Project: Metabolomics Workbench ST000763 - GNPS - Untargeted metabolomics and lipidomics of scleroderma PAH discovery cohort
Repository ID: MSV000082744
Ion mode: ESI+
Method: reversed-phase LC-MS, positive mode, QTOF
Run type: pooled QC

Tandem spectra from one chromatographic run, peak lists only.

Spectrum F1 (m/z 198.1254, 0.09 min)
198.125, 999
114.030, 568
156.075, 527
157.018, 205
98.977, 161
115.084, 66
84.078, 65
127.089, 65
181.095, 52
113.035, 49
85.038, 47
156.112, 47
138.055, 45
114.065, 40
78.987, 34
96.993, 33
71.059, 29
139.045, 29
139.085, 29
96.954, 25
155.086, 24
141.059, 23

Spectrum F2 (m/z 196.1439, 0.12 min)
154.970, 999
113.946, 948
154.093, 814
112.046, 507
69.959, 157
154.054, 157
73.026, 132
71.939, 107
179.080, 65
178.119, 65
126.090, 55
57.039, 46
54.942, 45
137.067, 43
137.099, 43
84.050, 34
179.090, 33
179.100, 27
113.030, 26

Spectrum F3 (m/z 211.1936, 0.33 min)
88.109, 999
169.100, 59
127.057, 27
102.126, 21
193.060, 21
165.056, 20

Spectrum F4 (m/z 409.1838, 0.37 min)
409.182, 999
310.846, 182
114.892, 107
112.896, 92
212.870, 57
212.969, 50
310.952, 44
136.940, 41
234.918, 24
308.852, 20
292.997, 18
268.999, 17
244.955, 16
268.833, 15
310.997, 15
236.912, 14
210.871, 13
276.900, 13
138.938, 12
292.871, 10
277.022, 10
327.039, 9

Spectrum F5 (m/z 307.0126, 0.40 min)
307.012, 999
230.075, 46
225.089, 45
166.947, 40
136.939, 39
290.100, 38
224.177, 28
208.978, 27
112.894, 26
209.007, 25
225.056, 23
202.966, 19
188.071, 17
150.984, 15
230.086, 14
272.093, 12
114.896, 11
174.089, 11
120.921, 9
182.115, 8
208.965, 6
176.932, 5

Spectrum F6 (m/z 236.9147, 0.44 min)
138.939, 999
136.941, 633
236.917, 458
176.877, 144
98.978, 45
158.994, 44
177.087, 31
160.065, 25
195.077, 24
181.083, 21

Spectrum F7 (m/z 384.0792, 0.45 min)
384.078, 999
200.037, 434
138.055, 307
293.978, 125
339.974, 73
153.077, 73
337.968, 70
366.061, 54
346.020, 51
136.941, 28
136.039, 27
367.267, 27
236.014, 24
301.945, 17
280.968, 17
206.056, 16
286.057, 15
152.068, 15
176.874, 14
365.965, 14
107.072, 14
217.003, 13

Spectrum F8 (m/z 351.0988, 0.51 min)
351.100, 999
136.941, 50
317.049, 46
291.090, 44
314.978, 30
197.124, 30
292.169, 29
269.109, 28
252.915, 27
147.046, 26
201.123, 24
127.084, 24
88.110, 24
333.236, 23
171.043, 22
167.084, 22
152.089, 21
269.146, 21
121.103, 19
208.067, 19
95.060, 17
253.231, 14

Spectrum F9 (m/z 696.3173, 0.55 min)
409.167, 999
310.144, 262
310.236, 254
696.309, 253
425.137, 199
410.165, 182
426.143, 134
411.168, 113
453.163, 61
250.178, 55
454.178, 44
383.976, 41
438.204, 38
581.542, 33
437.192, 32
453.190, 23
636.184, 23
679.309, 21
387.171, 20

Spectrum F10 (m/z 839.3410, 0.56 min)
453.167, 999
425.137, 291
839.340, 143

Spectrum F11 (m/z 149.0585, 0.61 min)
149.060, 999
105.034, 573
77.040, 481
51.026, 51
121.031, 38
65.040, 37
50.017, 18
93.035, 16
95.058, 12

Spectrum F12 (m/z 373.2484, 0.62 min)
286.144, 999
88.114, 664
373.251, 445
201.055, 258
59.064, 122
356.113, 35
135.044, 32
171.044, 24

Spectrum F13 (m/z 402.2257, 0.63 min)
88.113, 999
402.228, 463
88.075, 60
367.216, 29

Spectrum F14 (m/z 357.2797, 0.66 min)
357.278, 999
255.112, 166
297.123, 126
315.138, 125
339.271, 54
227.066, 54
312.166, 53
297.135, 53
247.163, 50
322.247, 50
261.183, 47
88.115, 46
147.117, 45
215.177, 43
312.154, 41
237.117, 37
107.085, 34
160.060, 34
169.064, 33
161.131, 33
297.171, 32
211.148, 31

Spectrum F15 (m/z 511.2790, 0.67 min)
511.281, 999
97.077, 489
493.372, 216
453.175, 213
287.161, 106
353.081, 95
475.385, 85
469.250, 67
451.268, 66
433.267, 65
467.355, 51
458.327, 50
391.211, 46
96.920, 46
277.171, 39
458.371, 33
453.222, 33
451.127, 33
429.248, 32
353.059, 29
277.151, 26

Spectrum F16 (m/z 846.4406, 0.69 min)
415.211, 999
432.236, 504
846.442, 319
119.085, 90
281.137, 50
135.081, 21

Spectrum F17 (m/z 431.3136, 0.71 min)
431.316, 999
395.296, 236
413.308, 108
367.303, 65
377.280, 46
177.128, 45
297.221, 25
269.191, 24
414.327, 18
97.064, 18
414.188, 17
277.220, 16
311.189, 15
133.066, 14
171.114, 13
145.099, 13
173.132, 12
147.117, 11
309.257, 11
159.119, 11
371.157, 10
175.112, 10

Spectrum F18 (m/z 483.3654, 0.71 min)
448.352, 999
430.338, 856
483.371, 610
466.364, 519
412.327, 381
465.352, 282
402.345, 251
415.212, 189
388.337, 185
69.049, 185
429.329, 150
384.338, 125
465.319, 110
119.087, 109
425.210, 105
423.203, 88
447.352, 88
447.328, 72
270.226, 70
419.350, 70
366.330, 65
363.139, 65

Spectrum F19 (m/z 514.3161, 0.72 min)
514.316, 999
415.212, 251
100.113, 244
119.086, 124
135.080, 24
281.139, 23
83.087, 22
295.118, 8
512.669, 8
55.059, 6
397.201, 6

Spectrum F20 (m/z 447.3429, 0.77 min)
447.346, 999
429.337, 367
273.221, 252
411.325, 177
255.210, 163
401.342, 125
430.230, 124
387.320, 59
387.336, 54
59.062, 51
133.100, 48
430.188, 46
261.125, 45
430.297, 44
289.217, 40
149.021, 39
346.022, 35
269.187, 35
119.084, 35
301.221, 35
173.134, 35
412.308, 34

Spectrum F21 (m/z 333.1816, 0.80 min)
224.064, 999
150.062, 729
149.059, 581
282.055, 495
208.030, 357
298.082, 233
192.186, 214
316.123, 206
207.032, 194
273.189, 159
252.165, 153
249.983, 152
298.238, 150
208.043, 139
315.214, 137
250.153, 122
154.138, 120
213.069, 112
209.191, 111
282.038, 97
255.001, 92
233.189, 88

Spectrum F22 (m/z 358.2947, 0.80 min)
341.096, 999
358.294, 303
256.966, 147
323.258, 65
305.253, 65
313.146, 61
88.114, 55
229.042, 48
298.263, 48
299.166, 45
341.224, 42
277.173, 42
341.269, 40
165.071, 37
341.242, 35
309.212, 33
323.227, 29
85.030, 27
341.155, 26
340.022, 26
247.056, 23
341.178, 21

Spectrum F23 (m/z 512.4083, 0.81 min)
512.412, 999
327.203, 271
459.332, 100
495.407, 78
133.083, 50
230.244, 46
477.386, 44
468.338, 44
477.314, 29
441.325, 28
100.114, 23
279.232, 22
115.078, 22
459.314, 22
431.335, 21
133.098, 19
89.061, 19
88.112, 18
313.208, 18
283.162, 17
147.119, 16
245.160, 16

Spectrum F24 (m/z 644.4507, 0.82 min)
230.248, 999
459.282, 147
609.463, 47
627.471, 35
254.283, 27
89.059, 27
591.464, 27

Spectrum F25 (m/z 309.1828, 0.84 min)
309.182, 999
267.143, 62
84.082, 50
281.192, 47
209.160, 41
292.179, 40
267.179, 39
291.238, 32
193.122, 26
183.111, 26
226.118, 21
208.108, 20
179.048, 19
166.057, 18
165.086, 18
226.068, 14
221.148, 14
168.116, 12
147.116, 11
59.062, 11
127.084, 11
292.153, 8

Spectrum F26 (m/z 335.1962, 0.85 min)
335.194, 999
59.064, 890
275.160, 645
149.022, 441
252.132, 397
236.175, 341
234.131, 212
226.066, 209
317.215, 198
208.027, 160
293.172, 143
119.054, 121
203.069, 119
88.113, 104
300.219, 96
287.280, 94
275.200, 92
243.254, 87
239.181, 86
229.188, 84
210.025, 80
209.028, 80

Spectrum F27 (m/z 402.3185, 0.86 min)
88.113, 999
59.063, 906
319.173, 423
60.084, 403
100.112, 341
251.128, 328
133.062, 291
385.193, 290
353.239, 185
223.089, 177
385.296, 174
60.062, 168
385.140, 155
317.214, 141
301.156, 137
241.143, 123
231.252, 120
57.039, 119
367.256, 113
201.052, 112
348.198, 111
317.243, 105

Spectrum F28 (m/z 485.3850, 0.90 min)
432.357, 999
404.359, 589
414.343, 576
450.368, 511
468.377, 476
485.390, 417
467.376, 313
449.361, 155
390.342, 117
425.241, 97
468.302, 92
331.244, 77
292.234, 73
386.346, 70
431.346, 69
332.273, 60
149.127, 56
388.330, 56
119.083, 55
281.254, 55
187.149, 52
280.236, 47

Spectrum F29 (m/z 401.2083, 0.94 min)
88.113, 999
401.209, 696
59.063, 436
89.116, 274
341.094, 131
88.076, 120
89.081, 43
314.167, 31
100.112, 25
239.132, 23
384.295, 22
296.965, 21

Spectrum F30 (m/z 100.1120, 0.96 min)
55.058, 999
100.115, 936
83.088, 867
53.041, 43
55.083, 21

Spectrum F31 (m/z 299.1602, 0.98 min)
299.163, 999
187.003, 360
281.247, 233
239.131, 183
130.937, 167
243.063, 148
281.203, 69
263.238, 54
212.140, 45
107.082, 37
128.071, 35
282.143, 34
254.121, 33
221.228, 30
181.070, 28
281.154, 26
96.949, 25
245.216, 24
239.088, 24
133.096, 24
196.912, 22
184.095, 21

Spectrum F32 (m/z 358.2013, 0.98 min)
358.202, 999
313.146, 328
341.095, 291
149.024, 154
205.086, 87
256.965, 73
91.055, 59
239.066, 18
341.265, 14
88.113, 14
341.211, 13
323.262, 12
309.206, 11
239.080, 9
228.094, 8
265.059, 8
323.250, 8
100.112, 7

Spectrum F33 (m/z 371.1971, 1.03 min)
59.062, 999
371.194, 911
268.260, 289
251.018, 85
289.150, 61
354.359, 48
354.277, 39
207.019, 30
129.052, 29
310.019, 27
102.126, 23

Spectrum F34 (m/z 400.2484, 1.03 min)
88.113, 999
400.247, 426
88.077, 142

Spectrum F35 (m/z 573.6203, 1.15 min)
256.299, 999
257.303, 616
258.306, 254
270.315, 70
511.590, 24

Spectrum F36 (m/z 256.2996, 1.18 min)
256.300, 999
60.084, 96
57.073, 56
71.088, 32
58.068, 26
85.103, 17

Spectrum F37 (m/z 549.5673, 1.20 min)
256.300, 999
549.567, 501
257.304, 105
258.307, 58
184.073, 36

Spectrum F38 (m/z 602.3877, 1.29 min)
544.339, 999
602.390, 145
184.072, 98
526.331, 60
104.108, 28
542.311, 21

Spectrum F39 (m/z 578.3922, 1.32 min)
520.339, 999
578.393, 143
184.073, 106
502.328, 66
104.108, 25

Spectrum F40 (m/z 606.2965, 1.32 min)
606.295, 999
548.335, 756
184.073, 260
547.222, 111
571.434, 71
104.106, 53
571.452, 41
576.310, 34
589.430, 30
256.304, 27
553.416, 25
546.302, 25
542.322, 25
311.033, 20
256.296, 18
502.334, 18
571.171, 15

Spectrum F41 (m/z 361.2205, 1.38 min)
185.081, 999
129.018, 646
259.156, 626
361.224, 583
240.989, 212
111.007, 159
139.003, 121
213.072, 89
287.150, 88
301.199, 70
278.172, 61
164.080, 52
301.058, 49
344.167, 45
184.076, 42
301.037, 41
57.073, 38
157.013, 33
173.132, 32
326.272, 29
89.115, 23

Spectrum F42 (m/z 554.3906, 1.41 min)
496.340, 999
184.073, 413
554.392, 200
413.269, 78
519.404, 66
537.409, 43
501.395, 29
478.333, 26

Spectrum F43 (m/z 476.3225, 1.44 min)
476.323, 999
74.099, 476
403.234, 30
459.279, 26
433.231, 25
420.238, 21
393.228, 20
364.179, 17
459.260, 15
100.113, 14
458.369, 13
441.325, 12
459.356, 10
441.286, 10
88.113, 10

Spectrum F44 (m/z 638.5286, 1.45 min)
638.536, 999
100.113, 174
578.378, 73
425.218, 63
496.338, 58
184.072, 58
534.291, 44
580.355, 35
521.419, 30
236.136, 30
518.345, 25
539.425, 25
575.475, 22
478.268, 19
621.443, 19
534.270, 17
560.363, 16
585.419, 16
621.471, 15
575.460, 15
603.451, 14
236.167, 14

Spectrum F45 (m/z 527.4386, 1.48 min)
527.439, 999
59.063, 194
510.316, 87
184.072, 68
104.109, 30
510.402, 28
424.236, 26
386.279, 24
426.219, 22
125.110, 21
240.097, 20
382.198, 15
497.783, 15
312.126, 14
455.189, 14
256.303, 13
518.318, 13
410.215, 13
496.345, 12
125.076, 12
467.256, 12
467.291, 12

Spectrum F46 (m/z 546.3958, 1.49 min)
184.074, 999
528.345, 425
104.108, 188
529.373, 64
125.000, 47
86.098, 31
544.615, 27
363.290, 27
258.110, 25

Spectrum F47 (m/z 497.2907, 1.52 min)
184.074, 999
479.333, 586
185.077, 384
104.108, 220
125.000, 78
314.278, 73
105.111, 71
86.098, 44
495.760, 37
420.259, 36
166.063, 25
258.110, 24
313.275, 22

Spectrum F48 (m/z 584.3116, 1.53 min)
584.308, 999
497.341, 852
496.339, 180
525.239, 166
184.073, 86
524.324, 57
421.229, 53
549.454, 48
531.426, 45
479.332, 43
104.107, 41
567.464, 38
503.406, 32
566.389, 23
513.441, 21
521.427, 21
421.214, 20
539.435, 19

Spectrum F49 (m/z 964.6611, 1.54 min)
518.321, 999
964.654, 258
496.339, 154
459.247, 60

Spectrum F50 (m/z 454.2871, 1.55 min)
313.274, 999
454.293, 962
436.283, 174
393.238, 41
282.281, 38

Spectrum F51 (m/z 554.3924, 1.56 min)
496.339, 999
554.393, 139
184.073, 132
478.329, 82
104.108, 27

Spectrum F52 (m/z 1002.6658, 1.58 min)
1002.654, 999
991.670, 149
534.295, 64
496.339, 58
518.323, 45
754.988, 11
510.357, 9
478.329, 7
999.447, 6
497.345, 6
924.567, 6
104.107, 5

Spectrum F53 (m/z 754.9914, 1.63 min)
518.320, 999
496.338, 787
754.989, 418
459.247, 194
184.073, 71
478.325, 68
104.108, 53
519.327, 45
497.338, 26
599.439, 22

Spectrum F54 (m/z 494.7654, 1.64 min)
431.192, 999
478.332, 939
256.299, 743
375.193, 499
184.067, 466
375.168, 399
473.270, 336
464.267, 333
435.193, 323
104.104, 175
109.101, 161
459.351, 110
313.286, 91
283.153, 87

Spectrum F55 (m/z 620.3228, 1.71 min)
620.323, 999
560.301, 114
184.073, 73
504.274, 66
457.204, 40
104.108, 29
501.228, 28
445.200, 23
321.210, 22
100.114, 11
162.947, 8
618.341, 8
560.373, 6
296.053, 5

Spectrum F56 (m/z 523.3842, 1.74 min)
184.073, 999
505.348, 618
185.076, 313
104.108, 227
125.000, 64
105.111, 61
340.293, 59
521.693, 39
86.098, 37
446.275, 32
258.110, 26
166.062, 20

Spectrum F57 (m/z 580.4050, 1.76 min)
522.355, 999
580.407, 181
184.073, 109
504.345, 64
104.107, 23

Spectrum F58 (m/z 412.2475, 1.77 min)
412.246, 999
100.113, 867
395.318, 205
377.306, 114
352.225, 87
359.297, 73
88.115, 67
83.087, 63
59.063, 58
395.234, 48
184.071, 43
349.316, 36
313.150, 26
293.177, 25
101.108, 24
359.287, 24
395.373, 23
367.161, 22
395.344, 18

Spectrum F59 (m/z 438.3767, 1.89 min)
319.194, 999
438.377, 537
266.283, 524
421.354, 427
378.231, 383
239.146, 252
284.295, 237
420.287, 192
320.199, 108
133.084, 101
364.265, 90
89.061, 61
385.308, 47
403.321, 39
375.327, 38
380.242, 33
177.114, 29
319.280, 26
421.309, 25
339.270, 25
84.081, 23

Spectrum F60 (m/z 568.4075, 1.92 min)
510.356, 999
568.409, 155
184.073, 112
492.345, 69
104.108, 22

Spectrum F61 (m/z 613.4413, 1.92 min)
613.442, 999
578.485, 471
560.473, 112
542.465, 38
596.488, 37
595.436, 36
512.360, 34
596.505, 32
559.464, 30
550.442, 24
335.223, 22
147.116, 17
482.372, 16
553.307, 15
511.345, 14
420.354, 13
577.489, 12
279.231, 12
333.177, 11
281.246, 11
280.232, 11
577.476, 11

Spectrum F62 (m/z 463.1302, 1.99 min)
281.051, 999
223.064, 695
297.082, 495
371.102, 418
207.030, 354
355.068, 320
463.134, 243
266.997, 171
429.086, 108
445.124, 100
430.094, 96
265.019, 84
341.022, 44
248.992, 38
445.360, 34
149.047, 32
342.003, 30
73.051, 24
167.053, 23
359.194, 23
100.111, 20

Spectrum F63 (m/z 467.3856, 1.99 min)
467.384, 999
404.362, 282
59.064, 241
432.357, 193
414.344, 184
450.366, 135
280.233, 44
390.352, 35
396.327, 30
403.351, 29
431.354, 27
279.230, 24
306.250, 17
432.066, 17
416.026, 17
189.161, 16
273.248, 15
450.080, 15
413.342, 13
121.103, 12
449.360, 11
450.329, 10
